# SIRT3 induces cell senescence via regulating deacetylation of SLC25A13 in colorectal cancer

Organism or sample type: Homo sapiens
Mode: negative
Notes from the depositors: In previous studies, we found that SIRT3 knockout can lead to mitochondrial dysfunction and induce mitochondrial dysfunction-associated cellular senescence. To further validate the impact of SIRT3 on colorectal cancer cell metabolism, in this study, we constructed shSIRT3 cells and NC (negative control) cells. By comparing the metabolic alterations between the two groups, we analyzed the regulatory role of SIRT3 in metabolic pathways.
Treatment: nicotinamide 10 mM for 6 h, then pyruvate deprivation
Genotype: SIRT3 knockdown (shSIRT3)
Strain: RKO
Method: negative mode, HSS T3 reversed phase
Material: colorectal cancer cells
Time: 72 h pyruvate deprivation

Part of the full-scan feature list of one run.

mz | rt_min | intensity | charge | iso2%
421.8348 | 0.64 | 6.5e5 | - | -
214.8908 | 0.64 | 4.1e5 | - | -
338.8876 | 0.64 | 3.3e5 | - | -
234.8544 | 0.64 | 2.8e5 | - | -
273.9097 | 0.64 | 2.7e5 | - | -
450.8372 | 0.64 | 2.5e5 | - | -
418.8876 | 0.65 | 1.9e6 | 1 | 70
321.8977 | 0.65 | 9.3e5 | 1 | 38
317.9157 | 0.65 | 8.9e5 | - | -
308.9038 | 0.65 | 8.0e5 | - | -
321.9101 | 0.65 | 7.1e5 | - | -
308.9353 | 0.65 | 7.0e5 | - | -
294.8787 | 0.65 | 5.9e5 | - | -
292.8951 | 0.65 | 5.8e5 | - | -
160.8402 | 0.65 | 4.6e5 | - | -
162.8373 | 0.65 | 4.0e5 | - | -
203.0033 | 0.65 | 4.0e5 | - | -
265.8762 | 0.65 | 3.8e5 | - | -
302.9123 | 0.65 | 3.0e5 | - | -
466.8322 | 0.65 | 2.9e5 | - | -
148.9479 | 0.67 | 1.6e6 | 1 | 36
262.9290 | 0.67 | 1.5e6 | 1 | 58
156.9612 | 0.67 | 1.5e6 | 1 | 19
500.9180 | 0.67 | 1.1e6 | - | -
102.9868 | 0.67 | 1.0e6 | - | -
403.9277 | 0.67 | 9.7e5 | - | -
114.9866 | 0.67 | 8.4e5 | - | -
503.8649 | 0.67 | 7.3e5 | - | -
501.9191 | 0.67 | 7.2e5 | - | -
276.9127 | 0.67 | 6.8e5 | - | -
200.9512 | 0.67 | 6.0e5 | - | -
276.9527 | 0.67 | 5.7e5 | - | -
303.9111 | 0.67 | 5.5e5 | - | -
270.9422 | 0.67 | 4.7e5 | - | -
261.9531 | 0.67 | 4.5e5 | - | -
128.9661 | 0.67 | 4.1e5 | - | -
157.8612 | 0.67 | 3.8e5 | - | -
458.8672 | 0.67 | 3.3e5 | - | -
246.9566 | 0.67 | 2.9e5 | - | -
532.8662 | 0.67 | 2.6e5 | - | -
361.8903 | 0.67 | 2.6e5 | - | -
296.8755 | 0.67 | 2.5e5 | - | -
120.9530 | 0.67 | 2.4e5 | - | -
293.9030 | 0.67 | 2.1e5 | - | -
147.9720 | 0.67 | 1.9e5 | - | -
476.9195 | 0.69 | 1.8e6 | - | -
200.9637 | 0.70 | 1.5e6 | - | -
156.9737 | 0.70 | 1.4e6 | - | -
371.8995 | 0.70 | 1.2e6 | - | -
326.9019 | 0.70 | 1.0e6 | - | -
462.8764 | 0.70 | 7.1e5 | - | -
439.8867 | 0.70 | 5.8e5 | - | -
507.8738 | 0.70 | 4.9e5 | - | -
197.9616 | 0.70 | 4.0e5 | - | -
129.9739 | 0.71 | 1.8e6 | - | -
770.8619 | 0.71 | 1.8e6 | - | -
679.8788 | 0.71 | 1.3e6 | 1 | -
333.9367 | 0.71 | 1.1e6 | - | -
378.9131 | 0.71 | 1.1e6 | - | -
755.8526 | 0.71 | 9.3e5 | - | -
446.9003 | 0.71 | 8.8e5 | - | -
514.8877 | 0.71 | 8.4e5 | - | -
568.8987 | 0.71 | 8.2e5 | - | -
358.9209 | 0.71 | 7.8e5 | - | -
718.8495 | 0.71 | 7.8e5 | - | -
224.9615 | 0.71 | 7.6e5 | - | -
396.8893 | 0.71 | 5.8e5 | - | -
974.8244 | 0.71 | 5.6e5 | - | -
636.8868 | 0.71 | 5.6e5 | - | -
265.9494 | 0.71 | 5.5e5 | - | -
816.8547 | 0.71 | 5.2e5 | - | -
365.8863 | 0.71 | 5.1e5 | - | -
666.8375 | 0.71 | 4.7e5 | - | -
246.9436 | 0.73 | 2.0e6 | - | -
747.8662 | 0.73 | 1.8e6 | 1 | -
781.8595 | 0.73 | 1.5e6 | 1 | -
382.9183 | 0.73 | 1.4e6 | - | -
713.8725 | 0.73 | 1.3e6 | 1 | -
883.8404 | 0.73 | 1.0e6 | - | -
891.8271 | 0.73 | 8.9e5 | 2 | -
925.8214 | 0.73 | 8.7e5 | 1 | -
650.8619 | 0.73 | 8.1e5 | - | -
645.8854 | 0.73 | 7.3e5 | - | -
824.3427 | 0.73 | 6.9e5 | - | -
653.8730 | 0.73 | 6.7e5 | - | -
748.3673 | 0.73 | 6.1e5 | 2 | -
782.3607 | 0.73 | 6.1e5 | 2 | -
380.9019 | 0.73 | 5.6e5 | - | -
704.8759 | 0.73 | 4.6e5 | - | -
763.8399 | 0.73 | 4.5e5 | - | -
797.8329 | 0.73 | 4.4e5 | - | -
722.3615 | 0.73 | 3.7e5 | - | -
621.0078 | 0.73 | 3.3e5 | - | -
584.8650 | 0.73 | 2.6e5 | - | -
759.3650 | 0.74 | 2.1e6 | 2 | -
827.3526 | 0.74 | 1.8e6 | - | -
733.3589 | 0.74 | 1.5e6 | 2 | -
699.3652 | 0.74 | 1.5e6 | 2 | -
835.3400 | 0.74 | 1.4e6 | 2 | -
849.8466 | 0.74 | 1.2e6 | - | -
857.8340 | 0.74 | 1.1e6 | 2 | -
665.3724 | 0.74 | 1.1e6 | - | -
80.5424 | 0.74 | 1.0e6 | - | -
586.8795 | 0.74 | 9.9e5 | - | -
450.9054 | 0.74 | 9.8e5 | - | -
518.8926 | 0.74 | 9.8e5 | - | -
721.8600 | 0.74 | 9.0e5 | - | -
917.8339 | 0.74 | 7.8e5 | - | -
687.8658 | 0.74 | 6.9e5 | - | -
892.7904 | 0.74 | 6.6e5 | - | -
790.8452 | 0.74 | 6.3e5 | - | -
578.8670 | 0.74 | 5.9e5 | - | -
862.8481 | 0.74 | 3.5e5 | - | -
756.9824 | 0.74 | 3.4e5 | - | -
84.9888 | 0.74 | 3.3e5 | - | -
142.9943 | 0.74 | 2.6e5 | - | -
1030.8126 | 0.76 | 2.2e6 | - | -
725.3713 | 0.76 | 2.0e6 | - | -
801.3462 | 0.76 | 2.0e6 | 2 | -
552.8559 | 0.76 | 1.9e6 | - | -
869.3340 | 0.76 | 1.9e6 | - | -
903.3263 | 0.76 | 1.7e6 | 2 | -
756.8173 | 0.76 | 1.7e6 | - | -
657.3843 | 0.76 | 1.6e6 | - | -
596.8822 | 0.76 | 1.3e6 | - | -
824.8044 | 0.76 | 1.3e6 | - | -
877.3214 | 0.76 | 1.2e6 | 2 | -
775.3404 | 0.76 | 1.1e6 | - | -
416.8815 | 0.76 | 1.1e6 | - | -
782.8243 | 0.76 | 1.0e6 | - | -
631.3777 | 0.76 | 9.6e5 | 2 | -
196.9454 | 0.76 | 9.3e5 | - | -
945.3074 | 0.76 | 9.1e5 | - | -
646.8525 | 0.76 | 6.7e5 | - | -
911.3146 | 0.76 | 6.6e5 | - | -
918.7969 | 0.76 | 5.9e5 | - | -
360.9696 | 0.77 | 1.4e6 | - | -
112.9797 | 0.77 | 1.2e6 | - | -
112.9880 | 0.77 | 1.1e6 | - | -
96.8367 | 0.77 | 9.6e5 | - | -
308.9151 | 0.79 | 2.1e6 | - | -
338.8316 | 0.80 | 2.1e6 | - | -
172.9396 | 0.80 | 1.7e6 | - | -
412.7850 | 0.80 | 9.8e5 | - | -
414.7818 | 0.80 | 9.1e5 | - | -
452.7044 | 0.82 | 2.2e6 | - | -
396.7425 | 0.82 | 2.1e6 | - | -
282.8228 | 0.82 | 2.0e6 | - | -
118.9289 | 0.82 | 2.0e6 | - | -
234.8469 | 0.82 | 1.9e6 | - | -
350.7636 | 0.82 | 1.9e6 | - | -
454.7015 | 0.82 | 1.9e6 | - | -
354.7581 | 0.82 | 1.6e6 | - | -
340.7810 | 0.82 | 1.3e6 | - | -
456.6984 | 0.82 | 1.3e6 | - | -
412.7166 | 0.82 | 1.3e6 | - | -
468.6780 | 0.82 | 1.2e6 | - | -
179.0545 | 0.82 | 1.1e6 | - | -
232.8957 | 0.82 | 1.0e6 | - | -
470.6752 | 0.82 | 1.0e6 | - | -
466.6817 | 0.82 | 7.8e5 | - | -
342.7322 | 0.85 | 2.1e6 | - | -
161.9922 | 0.85 | 1.7e6 | - | -
226.8150 | 0.85 | 1.6e6 | - | -
392.7508 | 0.85 | 1.2e6 | - | -
92.9292 | 0.85 | 1.0e6 | - | -
189.0032 | 0.85 | 9.8e5 | - | -
402.7350 | 0.85 | 9.1e5 | - | -
398.7396 | 0.85 | 6.6e5 | - | -
586.6126 | 0.85 | 5.7e5 | - | -
410.7403 | 0.86 | 2.2e6 | - | -
346.7738 | 0.86 | 2.1e6 | - | -
181.9644 | 0.86 | 2.1e6 | - | -
274.8386 | 0.86 | 2.0e6 | - | -
406.7291 | 0.86 | 1.6e6 | - | -
344.7767 | 0.86 | 1.5e6 | - | -
224.8179 | 0.86 | 1.5e6 | - | -
288.7681 | 0.86 | 1.4e6 | - | -
288.8155 | 0.86 | 1.4e6 | - | -
255.9282 | 0.86 | 1.3e6 | - | -
211.9694 | 0.86 | 1.3e6 | - | -
166.8589 | 0.86 | 1.3e6 | - | -
286.8183 | 0.86 | 1.2e6 | - | -
168.8560 | 0.86 | 1.2e6 | - | -
450.7584 | 0.86 | 1.0e6 | - | -
448.7612 | 0.86 | 9.2e5 | - | -
307.0605 | 0.86 | 8.5e5 | - | -
199.9660 | 0.86 | 8.2e5 | - | -
191.9845 | 0.86 | 8.0e5 | - | -
348.7713 | 0.86 | 7.5e5 | - | -
257.9251 | 0.86 | 7.4e5 | - | -
183.9614 | 0.86 | 6.1e5 | - | -
373.8420 | 0.86 | 4.9e5 | - | -
392.8000 | 0.88 | 1.9e6 | - | -
213.0157 | 0.88 | 1.9e6 | - | -
272.0061 | 0.88 | 1.6e6 | - | -
461.8608 | 0.88 | 1.4e6 | - | -
463.8576 | 0.88 | 1.4e6 | - | -
216.8796 | 0.88 | 1.2e6 | - | -
220.0311 | 0.88 | 1.0e6 | - | -
298.1132 | 0.88 | 1.0e6 | - | -
380.9364 | 0.88 | 9.5e5 | - | -
261.1081 | 0.88 | 9.2e5 | - | -
216.0265 | 0.88 | 5.0e5 | - | -
189.0500 | 0.89 | 2.2e6 | - | -
299.9178 | 0.89 | 2.1e6 | - | -
381.9205 | 0.89 | 2.1e6 | - | -
361.9179 | 0.89 | 1.8e6 | - | -
383.9175 | 0.89 | 1.8e6 | - | -
219.0441 | 0.89 | 1.7e6 | - | -
309.0458 | 0.89 | 1.7e6 | - | -
303.9593 | 0.89 | 1.7e6 | - | -
242.0787 | 0.89 | 1.7e6 | - | -
129.0175 | 0.89 | 1.6e6 | - | -
325.9590 | 0.89 | 1.6e6 | - | -
237.9874 | 0.89 | 1.5e6 | - | -
265.0197 | 0.89 | 1.4e6 | - | -
334.0062 | 0.89 | 1.4e6 | - | -
379.9279 | 0.89 | 1.3e6 | - | -
221.9744 | 0.89 | 1.3e6 | - | -
280.0345 | 0.89 | 1.2e6 | - | -
459.8945 | 0.89 | 1.2e6 | - | -
294.0690 | 0.89 | 1.2e6 | - | -
303.0006 | 0.89 | 1.2e6 | - | -
339.9360 | 0.89 | 1.1e6 | - | -
523.8610 | 0.89 | 1.1e6 | - | -
243.0375 | 0.89 | 1.1e6 | - | -
423.9179 | 0.89 | 1.0e6 | - | -
301.9149 | 0.89 | 9.8e5 | - | -
319.9204 | 0.89 | 9.6e5 | - | -
317.9280 | 0.89 | 8.5e5 | - | -
242.0505 | 0.89 | 8.4e5 | - | -
481.8759 | 0.89 | 8.2e5 | - | -
230.8566 | 0.89 | 7.6e5 | - | -
236.0763 | 0.89 | 7.3e5 | - | -
401.9361 | 0.90 | 2.1e6 | - | -
256.0482 | 0.90 | 1.9e6 | - | -
313.0432 | 0.90 | 1.8e6 | - | -
330.0585 | 0.90 | 1.7e6 | - | -
625.8791 | 0.90 | 1.6e6 | - | -
259.9695 | 0.90 | 1.4e6 | - | -
647.8606 | 0.90 | 1.4e6 | - | -
354.0712 | 0.90 | 1.3e6 | - | -
277.0317 | 0.90 | 1.3e6 | - | -
365.0006 | 0.90 | 1.1e6 | - | -
445.9171 | 0.90 | 1.1e6 | - | -
467.8990 | 0.90 | 1.1e6 | - | -
272.0530 | 0.90 | 1.1e6 | - | -
459.9991 | 0.90 | 1.1e6 | - | -
585.8607 | 0.90 | 1.0e6 | - | -
354.0196 | 0.90 | 9.1e5 | - | -
357.9462 | 0.90 | 8.4e5 | - | -
301.9802 | 0.90 | 8.2e5 | - | -
312.0244 | 0.90 | 7.3e5 | - | -
232.9010 | 0.92 | 2.2e6 | - | -
388.9407 | 0.92 | 2.0e6 | - | -
358.0066 | 0.92 | 1.8e6 | - | -
210.0271 | 0.92 | 1.7e6 | - | -
358.0532 | 0.92 | 1.6e6 | - | -
398.0243 | 0.92 | 1.6e6 | - | -
256.8754 | 0.92 | 1.4e6 | - | -
310.8626 | 0.92 | 1.2e6 | - | -
267.0712 | 0.92 | 1.1e6 | - | -
332.0198 | 0.92 | 9.7e5 | - | -
318.8756 | 0.92 | 9.7e5 | - | -
348.9693 | 0.92 | 8.9e5 | - | -
264.0713 | 0.92 | 7.3e5 | - | -
138.9129 | 0.92 | 7.0e5 | - | -
258.0371 | 0.92 | 7.0e5 | - | -
241.0106 | 0.92 | 6.8e5 | - | -
254.9878 | 0.92 | 5.5e5 | - | -
324.0920 | 0.92 | 5.4e5 | - | -
218.9313 | 0.92 | 5.4e5 | - | -
292.9224 | 0.93 | 2.2e6 | - | -
378.9799 | 0.93 | 2.1e6 | - | -
136.9158 | 0.93 | 2.1e6 | - | -
410.9225 | 0.93 | 1.9e6 | - | -
390.8029 | 0.93 | 1.8e6 | - | -
452.8029 | 0.93 | 1.8e6 | - | -
554.8207 | 0.93 | 1.7e6 | - | -
576.8026 | 0.93 | 1.6e6 | - | -
352.8598 | 0.93 | 1.6e6 | - | -
396.8410 | 0.93 | 1.6e6 | - | -
420.0065 | 0.93 | 1.6e6 | - | -
532.8391 | 0.93 | 1.5e6 | - | -
348.9226 | 0.93 | 1.5e6 | - | -
98.9720 | 0.93 | 1.3e6 | - | -
254.9011 | 0.93 | 1.3e6 | - | -
514.8029 | 0.93 | 1.2e6 | - | -
348.8183 | 0.93 | 1.1e6 | - | -
498.9384 | 0.93 | 1.1e6 | - | -
346.0895 | 0.93 | 1.0e6 | - | -
472.8183 | 0.93 | 9.3e5 | - | -
476.9567 | 0.93 | 9.2e5 | - | -
286.9694 | 0.93 | 9.2e5 | - | -
508.8988 | 0.93 | 8.8e5 | - | -
172.8976 | 0.93 | 8.5e5 | - | -
307.1135 | 0.93 | 8.4e5 | - | -
438.0168 | 0.93 | 7.8e5 | - | -
261.8043 | 0.93 | 7.8e5 | - | -
330.8781 | 0.93 | 7.3e5 | - | -
346.9903 | 0.93 | 7.3e5 | - | -
318.9767 | 0.93 | 7.3e5 | - | -
80.9615 | 0.93 | 7.3e5 | - | -
288.9196 | 0.93 | 6.9e5 | - | -
343.0187 | 0.93 | 6.4e5 | - | -
96.9368 | 0.93 | 6.3e5 | - | -
96.9987 | 0.93 | 6.2e5 | - | -
329.9861 | 0.93 | 5.0e5 | - | -
84.9493 | 0.93 | 4.3e5 | - | -
350.9194 | 0.93 | 4.3e5 | - | -
304.9433 | 0.94 | 2.0e6 | - | -
290.8599 | 0.94 | 1.6e6 | - | -
454.7999 | 0.94 | 1.4e6 | - | -
142.9733 | 0.94 | 1.2e6 | - | -
280.1027 | 0.94 | 1.1e6 | - | -
408.7739 | 0.94 | 1.1e6 | - | -
410.8183 | 0.94 | 1.0e6 | - | -
220.0814 | 0.94 | 1.0e6 | - | -
312.8595 | 0.94 | 9.6e5 | - | -
286.9226 | 0.94 | 9.5e5 | - | -
252.8564 | 0.94 | 9.4e5 | - | -
350.8154 | 0.94 | 8.5e5 | - | -
326.9876 | 0.94 | 8.4e5 | - | -
197.0207 | 0.94 | 7.8e5 | - | -
408.9901 | 0.94 | 7.5e5 | - | -
292.8571 | 0.94 | 6.6e5 | - | -
530.8806 | 0.94 | 6.6e5 | - | -
439.0842 | 0.94 | 6.2e5 | - | -
168.9422 | 0.94 | 4.7e5 | - | -
274.0323 | 0.96 | 2.2e6 | - | -
234.0137 | 0.96 | 2.0e6 | - | -
368.0527 | 0.96 | 1.8e6 | - | -
82.9523 | 0.96 | 1.4e6 | - | -
286.0687 | 0.96 | 1.4e6 | - | -
424.0147 | 0.96 | 8.9e5 | - | -
304.0430 | 0.96 | 7.6e5 | - | -
308.9770 | 0.96 | 7.5e5 | - | -
188.0549 | 0.96 | 6.9e5 | - | -
213.0155 | 0.97 | 1.8e6 | - | -
346.0708 | 0.97 | 1.7e6 | - | -
316.0248 | 0.97 | 1.7e6 | - | -
253.0489 | 0.97 | 1.6e6 | - | -
233.0766 | 0.97 | 1.5e6 | - | -
217.0816 | 0.97 | 1.5e6 | - | -
260.0876 | 0.97 | 1.4e6 | - | -
379.0809 | 0.97 | 9.7e5 | - | -
192.9893 | 0.97 | 9.7e5 | - | -
376.0638 | 0.97 | 7.7e5 | - | -
388.0634 | 0.97 | 4.0e5 | - | -
160.0597 | 0.99 | 2.0e6 | - | -
278.0539 | 0.99 | 2.0e6 | - | -
442.9857 | 0.99 | 1.7e6 | - | -
263.0960 | 0.99 | 1.3e6 | - | -
114.0542 | 0.99 | 1.2e6 | - | -
382.9825 | 0.99 | 9.5e5 | - | -
742.0048 | 0.99 | 9.3e5 | - | -
347.9958 | 0.99 | 8.9e5 | - | -
341.0380 | 0.99 | 8.7e5 | - | -
229.0471 | 0.99 | 8.7e5 | - | -
158.8450 | 0.99 | 8.4e5 | - | -
268.9590 | 0.99 | 6.1e5 | - | -
224.9769 | 0.99 | 5.7e5 | - | -
731.1009 | 1.00 | 1.9e6 | - | -
630.0578 | 1.00 | 1.8e6 | - | -
518.0834 | 1.00 | 1.7e6 | - | -
824.0082 | 1.00 | 1.6e6 | - | -
655.1068 | 1.00 | 1.6e6 | - | -
845.9875 | 1.00 | 1.2e6 | - | -
233.0462 | 1.00 | 6.8e5 | - | -
343.9550 | 1.00 | 6.1e5 | - | -
601.0065 | 1.00 | 4.1e5 | - | -
291.0520 | 1.01 | 1.2e6 | - | -
182.9579 | 1.01 | 1.1e6 | - | -
247.0256 | 1.01 | 1.1e6 | - | -
332.9125 | 1.01 | 9.5e5 | - | -
222.9765 | 1.01 | 7.9e5 | - | -
322.1131 | 1.01 | 7.8e5 | - | -
318.9955 | 1.01 | 4.2e5 | - | -
319.0058 | 1.01 | 4.0e5 | - | -
155.8639 | 1.01 | 3.8e5 | - | -
372.9305 | 1.03 | 2.1e6 | - | -
192.9684 | 1.03 | 1.8e6 | - | -
257.8780 | 1.03 | 1.6e6 | - | -
230.9898 | 1.03 | 1.4e6 | - | -
230.9608 | 1.03 | 1.3e6 | - | -
350.9488 | 1.03 | 1.3e6 | - | -
388.9407 | 1.03 | 1.1e6 | - | -
310.9305 | 1.03 | 1.1e6 | - | -
259.8750 | 1.03 | 9.9e5 | - | -
327.0085 | 1.03 | 8.8e5 | - | -
305.0268 | 1.03 | 8.5e5 | - | -
134.8632 | 1.03 | 8.3e5 | - | -
363.9804 | 1.03 | 7.4e5 | - | -
274.0244 | 1.03 | 6.4e5 | - | -
270.9124 | 1.03 | 6.2e5 | - | -
272.9093 | 1.03 | 6.0e5 | - | -
248.9303 | 1.03 | 5.9e5 | - | -
214.9504 | 1.03 | 5.9e5 | - | -
476.9564 | 1.03 | 5.2e5 | - | -
